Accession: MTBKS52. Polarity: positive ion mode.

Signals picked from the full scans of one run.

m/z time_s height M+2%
407.321 967 2.6e1 -
527.517 967 2.4e1 -
695.623 967 1.9e1 -
478.424 967 1.3e1 -
583.578 967 5.0e1 -
518.458 967 3.6e1 -
716.674 967 3.5e1 -
558.490 967 3.3e1 -
694.692 967 3.1e1 -
587.526 967 2.9e1 -
612.518 967 2.7e1 -
140.991 967 2.5e1 -
634.872 967 2.0e1 -
752.705 967 1.6e1 -
758.716 967 1.4e1 -
485.487 967 1.1e1 -
567.554 968 6.7e1 -
551.518 968 5.5e1 -
546.483 968 5.4e1 -
708.685 968 3.3e1 -
677.663 968 3.2e1 -
513.508 968 2.7e1 -
674.647 968 6.5e1 -
523.483 968 4.1e1 -
528.537 968 3.9e1 -
704.690 968 3.4e1 -
141.954 968 2.4e1 -
480.448 968 2.2e1 -
713.644 968 1.9e1 -
105.954 968 1.5e1 -
369.267 968 1.3e1 -
615.534 969 4.3e1 -
670.604 969 4.3e1 -
511.483 969 3.3e1 -
691.667 969 2.9e1 -
701.662 969 2.3e1 -
685.632 969 2.1e1 -
341.254 969 1.9e1 -
711.640 969 1.4e1 -
658.602 969 6.0e1 -
591.545 969 5.9e1 -
672.614 969 5.3e1 -
704.679 969 4.7e1 -
146.976 969 4.3e1 -
542.540 969 3.8e1 -
498.895 969 3.0e1 -
531.369 969 1.5e1 -
512.501 970 5.7e1 -
534.485 970 5.5e1 -
649.630 970 4.3e1 -
184.980 970 4.3e1 -
717.677 970 2.1e1 -
495.469 970 1.7e1 -
113.012 970 1.3e1 -
577.535 970 5.4e1 -
621.601 970 5.3e1 -
603.558 970 5.1e1 -
637.625 970 5.1e1 -
537.499 970 3.8e1 -
146.980 970 3.6e1 -
513.498 970 2.9e1 -
726.657 970 2.3e1 -
110.016 970 1.4e1 -
338.332 971 5.2e1 -
625.642 971 3.7e1 -
685.621 971 2.7e1 -
388.840 971 1.0e1 -
565.533 971 5.6e1 -
563.526 971 5.3e1 -
628.568 971 4.9e1 -
661.618 971 4.3e1 -
700.655 971 3.9e1 -
663.638 972 4.3e1 -
665.664 972 4.2e1 -
139.987 972 3.7e1 -
682.622 972 3.4e1 -
482.459 972 3.3e1 -
703.650 972 3.1e1 -
559.496 972 2.1e1 -
784.743 972 1.3e1 -
449.361 972 1.2e1 -
556.560 972 4.4e1 -
706.689 972 4.2e1 -
718.698 972 3.4e1 -
673.605 972 2.8e1 -
143.064 972 2.5e1 -
140.993 972 2.1e1 -
464.407 972 1.8e1 -
526.516 973 6.4e1 -
677.657 973 4.3e1 -
521.484 973 3.1e1 -
541.548 973 3.1e1 -
141.953 973 2.3e1 -
688.648 974 5.8e1 -
549.505 974 4.0e1 -
532.475 974 3.9e1 -
714.670 974 3.9e1 -
511.496 974 3.0e1 -
481.441 974 1.5e1 -
593.567 974 6.9e1 -
